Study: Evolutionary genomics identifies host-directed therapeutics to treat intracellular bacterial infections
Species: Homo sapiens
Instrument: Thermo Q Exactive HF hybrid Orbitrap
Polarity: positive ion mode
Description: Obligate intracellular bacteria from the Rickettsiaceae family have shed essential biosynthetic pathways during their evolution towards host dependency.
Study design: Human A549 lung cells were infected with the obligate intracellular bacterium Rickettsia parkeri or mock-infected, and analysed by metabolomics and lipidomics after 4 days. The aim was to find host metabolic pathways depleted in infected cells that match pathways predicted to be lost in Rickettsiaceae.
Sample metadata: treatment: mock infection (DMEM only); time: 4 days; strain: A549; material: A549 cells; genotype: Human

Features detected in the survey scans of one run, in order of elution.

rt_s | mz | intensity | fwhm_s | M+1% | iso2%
61 | 285.893 | 2.5e6 | 1 | - | -
61 | 99.014 | 2.1e6 | 2 | - | -
61 | 97.514 | 2.0e6 | 2 | - | -
61 | 72.937 | 1.7e6 | 2 | - | -
61 | 98.014 | 1.7e6 | 2 | - | -
61 | 116.972 | 1.2e6 | 2 | - | -
61 | 100.932 | 1.2e6 | 2 | - | -
61 | 95.973 | 1.0e6 | 2 | - | -
61 | 212.074 | 2.2e6 | 1 | - | -
61 | 260.151 | 1.8e6 | 2 | - | -
61 | 131.974 | 1.8e6 | 2 | - | -
61 | 185.165 | 1.7e6 | 2 | - | -
61 | 159.149 | 1.7e6 | 2 | - | -
61 | 96.081 | 1.6e6 | 2 | - | -
61 | 118.123 | 1.6e6 | 2 | - | -
61 | 210.058 | 1.0e6 | 2 | - | -
61 | 173.201 | 8.3e5 | 2 | - | -
61 | 99.012 | 6.1e5 | 3 | - | -
61 | 236.072 | 5.4e5 | 2 | - | -
61 | 126.128 | 5.1e5 | 2 | - | -
61 | 90.091 | 5.0e5 | 2 | - | -
61 | 99.011 | 3.0e5 | 4 | - | -
61 | 141.139 | 2.7e6 | 2 | - | -
61 | 115.123 | 2.5e6 | 2 | - | -
61 | 113.071 | 2.3e6 | 2 | - | -
61 | 157.134 | 2.3e6 | 2 | - | -
61 | 137.107 | 2.1e6 | 2 | - | -
61 | 153.102 | 1.5e6 | 2 | - | -
61 | 86.096 | 1.4e6 | 2 | - | -
61 | 77.999 | 1.2e6 | 2 | - | -
61 | 98.096 | 1.1e6 | 2 | - | -
61 | 128.107 | 9.5e5 | 2 | - | -
61 | 86.060 | 9.0e5 | 2 | - | -
61 | 200.972 | 7.2e5 | 2 | - | -
61 | 108.517 | 5.9e5 | 4 | - | -
61 | 128.143 | 5.3e5 | 2 | - | -
61 | 217.107 | 4.4e5 | 7 | - | -
62 | 72.081 | 1.9e6 | 5 | - | -
62 | 100.510 | 1.7e6 | 2 | - | -
62 | 90.507 | 8.5e5 | 2 | - | -
